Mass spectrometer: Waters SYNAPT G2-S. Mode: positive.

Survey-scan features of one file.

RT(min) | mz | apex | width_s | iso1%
3.21 | 218.924 | 1.1e2 | 9 | -
3.21 | 309.849 | 5.3e1 | 4 | -
3.21 | 144.982 | 5.1e1 | 6 | -
3.23 | 179.916 | 1.7e2 | 16 | -
3.23 | 127.956 | 1.4e2 | 13 | -
3.23 | 109.969 | 1.4e2 | 18 | -
3.23 | 168.953 | 9.7e1 | 6 | -
3.24 | 195.911 | 3.2e2 | 36 | -
3.24 | 259.889 | 1.1e2 | 7 | -
3.26 | 98.971 | 2.7e2 | 32 | -
3.26 | 250.953 | 1.3e2 | 5 | -
3.26 | 209.977 | 1.0e2 | 5 | -
3.26 | 258.887 | 1.0e2 | 15 | -
3.26 | 86.018 | 1.0e2 | 9 | -
3.26 | 269.909 | 8.5e1 | 7 | -
3.26 | 428.036 | 8.2e1 | 11 | -
3.26 | 151.922 | 3.1e2 | 5 | -
3.26 | 150.913 | 1.7e2 | 7 | -
3.26 | 240.888 | 1.5e2 | 5 | -
3.26 | 296.904 | 1.5e2 | 14 | -
3.26 | 103.955 | 1.1e2 | 11 | -
3.28 | 139.963 | 2.6e2 | 21 | -
3.28 | 134.942 | 2.3e2 | 8 | -
3.28 | 166.957 | 2.1e2 | 32 | -
3.28 | 176.983 | 2.0e2 | 19 | -
3.29 | 184.884 | 3.3e2 | 6 | -
3.29 | 116.976 | 1.6e2 | 12 | -
3.29 | 94.965 | 1.4e2 | 12 | -
3.29 | 201.864 | 9.4e1 | 4 | -
3.29 | 290.858 | 8.2e1 | 6 | -
3.30 | 194.117 | 4.0e2 | 6 | -
3.30 | 125.985 | 2.1e2 | 17 | -
3.30 | 218.929 | 1.7e2 | 3 | -
3.30 | 199.179 | 1.2e2 | 9 | -
3.30 | 116.027 | 7.5e1 | 8 | -
3.30 | 155.973 | 6.8e1 | 6 | -
3.32 | 138.987 | 1.7e2 | 7 | -
3.32 | 262.857 | 1.3e2 | 16 | -
3.33 | 116.974 | 2.6e2 | 7 | -
3.33 | 124.956 | 2.5e2 | 6 | -
3.33 | 143.959 | 1.9e2 | 6 | -
3.33 | 152.056 | 1.3e2 | 9 | -
3.34 | 217.858 | 1.7e2 | 22 | -
3.34 | 167.915 | 1.5e2 | 6 | -
3.37 | 193.916 | 8.2e1 | 11 | -
3.39 | 183.112 | 2.4e2 | 7 | -
3.39 | 138.963 | 1.6e2 | 4 | -
3.39 | 260.936 | 1.5e2 | 27 | -
3.39 | 191.918 | 9.4e1 | 6 | -
3.40 | 149.023 | 2.6e2 | 6 | -
3.40 | 201.887 | 2.3e2 | 7 | -
3.40 | 218.928 | 2.2e2 | 12 | -
3.40 | 222.956 | 9.2e1 | 9 | -
3.40 | 186.921 | 7.5e1 | 4 | -
3.40 | 192.940 | 2.6e2 | 20 | -
3.40 | 114.972 | 1.5e2 | 14 | -
3.40 | 179.924 | 8.4e1 | 7 | -
3.42 | 130.966 | 1.3e2 | 16 | -
3.42 | 179.063 | 1.2e2 | 9 | -
3.42 | 199.180 | 8.1e1 | 7 | -
3.43 | 142.965 | 2.9e2 | 8 | -
3.43 | 219.934 | 2.6e2 | 10 | -
3.43 | 130.006 | 8.2e1 | 4 | -
3.44 | 177.127 | 1.2e2 | 15 | -
3.44 | 214.920 | 1.1e2 | 4 | -
3.44 | 217.105 | 1.0e2 | 16 | -
3.45 | 101.939 | 8.5e1 | 8 | -
3.45 | 138.989 | 8.1e1 | 5 | -
3.45 | 145.956 | 8.0e1 | 11 | -
3.45 | 99.968 | 2.8e2 | 6 | -
3.45 | 141.982 | 2.5e2 | 7 | -
3.45 | 138.971 | 1.9e2 | 5 | -
3.45 | 98.985 | 1.3e2 | 5 | -
3.45 | 219.054 | 1.2e2 | 8 | -
3.45 | 173.075 | 1.2e2 | 8 | -
3.45 | 154.975 | 9.2e1 | 7 | -
3.47 | 100.932 | 3.7e2 | 12 | -
3.47 | 170.975 | 2.2e2 | 5 | -
3.47 | 112.967 | 6.9e1 | 5 | -
3.47 | 130.980 | 6.7e1 | 4 | -
3.48 | 170.977 | 3.3e2 | 10 | -
3.48 | 171.149 | 3.0e2 | 5 | -
3.48 | 141.001 | 1.5e2 | 8 | -
3.48 | 256.889 | 7.3e1 | 6 | -
3.49 | 156.042 | 2.2e2 | 7 | -
3.49 | 219.936 | 1.8e2 | 3 | -
3.49 | 244.865 | 1.8e2 | 5 | -
3.49 | 301.073 | 1.7e2 | 9 | -
3.49 | 136.921 | 1.4e2 | 8 | -
3.49 | 78.985 | 1.1e2 | 10 | -
3.50 | 209.929 | 3.4e2 | 7 | -
3.50 | 161.010 | 2.1e2 | 5 | -
3.50 | 236.937 | 1.8e2 | 4 | -
3.51 | 194.938 | 1.8e2 | 11 | -
3.51 | 118.087 | 1.7e2 | 8 | -
3.51 | 88.014 | 9.5e1 | 9 | -
3.53 | 192.950 | 1.8e2 | 6 | -
3.53 | 152.902 | 1.4e2 | 6 | -
3.53 | 175.919 | 1.3e2 | 16 | -
3.53 | 126.971 | 3.5e2 | 8 | -
3.53 | 268.910 | 3.2e2 | 5 | -
3.53 | 190.932 | 1.8e2 | 11 | -
3.53 | 250.954 | 1.7e2 | 8 | -
3.53 | 168.955 | 1.2e2 | 5 | -
3.53 | 141.934 | 1.1e2 | 10 | -
3.54 | 140.069 | 2.5e2 | 5 | -
3.54 | 248.861 | 7.9e1 | 8 | -
3.58 | 130.966 | 2.1e2 | 5 | -
3.58 | 86.953 | 1.4e2 | 7 | -
3.59 | 95.974 | 3.5e2 | 6 | -
3.59 | 112.956 | 1.5e2 | 17 | -
3.59 | 127.956 | 1.1e2 | 9 | -
3.60 | 143.959 | 1.9e2 | 9 | -
3.60 | 141.986 | 1.6e2 | 6 | -
3.60 | 70.942 | 1.4e2 | 8 | -
3.61 | 190.934 | 3.3e2 | 5 | -
3.61 | 242.883 | 1.4e2 | 11 | -
3.61 | 236.939 | 1.1e2 | 3 | -
3.61 | 202.895 | 8.5e1 | 6 | -
3.62 | 301.075 | 1.3e2 | 8 | -
3.62 | 177.947 | 8.3e1 | 15 | -
3.62 | 242.878 | 6.6e1 | 6 | -
3.64 | 194.116 | 3.3e2 | 4 | -
3.64 | 156.042 | 2.4e2 | 7 | -
3.64 | 86.018 | 1.7e2 | 17 | -
3.64 | 172.976 | 1.6e2 | 11 | -
3.64 | 114.969 | 1.4e2 | 6 | -
3.64 | 177.127 | 1.3e2 | 3 | -
3.64 | 115.965 | 8.5e1 | 4 | -
3.65 | 195.909 | 2.2e2 | 8 | -
3.65 | 102.013 | 1.7e2 | 5 | -
3.65 | 279.862 | 1.4e2 | 15 | -
3.65 | 149.021 | 1.2e2 | 4 | -
3.66 | 178.909 | 1.9e2 | 6 | -
3.66 | 191.915 | 1.5e2 | 8 | -
3.66 | 103.955 | 1.0e2 | 9 | -
3.66 | 275.888 | 5.9e1 | 8 | -
3.67 | 246.860 | 2.9e2 | 7 | -
3.67 | 183.112 | 2.1e2 | 16 | -
3.67 | 171.151 | 1.9e2 | 11 | -
3.67 | 131.081 | 1.8e2 | 8 | -
3.67 | 207.984 | 1.3e2 | 6 | -
3.68 | 192.943 | 2.0e2 | 6 | -
3.68 | 94.965 | 1.9e2 | 24 | -
3.68 | 132.003 | 1.5e2 | 11 | -
3.68 | 109.969 | 1.4e2 | 9 | -
3.69 | 194.118 | 2.8e2 | 3 | -
3.69 | 141.982 | 2.7e2 | 9 | -
3.69 | 218.864 | 1.7e2 | 4 | -
3.69 | 116.975 | 1.7e2 | 17 | -
3.69 | 307.860 | 1.1e2 | 5 | -
3.69 | 92.967 | 1.0e2 | 6 | -
3.69 | 192.935 | 9.0e1 | 7 | -
3.69 | 122.059 | 6.4e1 | 9 | -
3.71 | 140.966 | 2.9e2 | 23 | -
3.71 | 161.012 | 2.5e2 | 7 | -
3.71 | 161.096 | 1.9e2 | 6 | -
3.71 | 199.180 | 1.8e2 | 11 | -
3.72 | 141.936 | 1.8e2 | 3 | -
3.72 | 250.954 | 1.3e2 | 8 | -
3.72 | 193.905 | 1.3e2 | 13 | -
3.72 | 262.859 | 1.3e2 | 5 | -
3.72 | 247.892 | 1.1e2 | 13 | -
3.72 | 295.836 | 6.7e1 | 6 | -
3.72 | 232.890 | 6.4e1 | 4 | -
3.73 | 209.926 | 4.2e2 | 4 | -
3.73 | 136.076 | 1.1e2 | 5 | -
3.75 | 192.948 | 3.3e2 | 9 | -
3.75 | 219.054 | 1.5e2 | 10 | -
3.75 | 152.057 | 1.2e2 | 4 | -
3.75 | 112.970 | 1.1e2 | 7 | -
3.75 | 176.983 | 2.8e2 | 6 | -
3.75 | 191.143 | 1.6e2 | 6 | -
3.75 | 116.028 | 8.0e1 | 8 | -
3.79 | 141.002 | 2.5e2 | 5 | -
3.79 | 241.880 | 1.3e2 | 9 | -
3.79 | 323.829 | 1.1e2 | 7 | -
3.80 | 230.891 | 2.9e2 | 12 | -
3.80 | 99.969 | 3.2e2 | 5 | -
3.80 | 268.909 | 2.8e2 | 2 | -
3.80 | 307.857 | 1.6e2 | 6 | -
3.80 | 145.033 | 1.1e2 | 8 | -
3.82 | 173.078 | 4.2e2 | 5 | -
3.82 | 184.992 | 1.9e2 | 7 | -
3.82 | 219.934 | 1.7e2 | 6 | -
3.82 | 218.868 | 9.6e1 | 5 | -
3.82 | 260.936 | 9.2e1 | 3 | -
3.83 | 217.103 | 1.6e2 | 11 | -
3.83 | 192.938 | 1.4e2 | 3 | -
3.83 | 140.961 | 1.1e2 | 6 | -
3.83 | 124.972 | 1.0e2 | 7 | -
3.83 | 208.942 | 9.5e1 | 7 | -
3.83 | 296.900 | 6.7e1 | 4 | -
3.83 | 109.968 | 8.6e1 | 8 | -
3.83 | 140.092 | 5.9e1 | 6 | -
3.83 | 133.927 | 5.7e1 | 5 | -
3.85 | 218.926 | 1.7e2 | 5 | -
3.85 | 261.906 | 1.3e2 | 3 | -
3.85 | 262.856 | 8.6e1 | 3 | -
3.85 | 158.973 | 8.3e1 | 4 | -
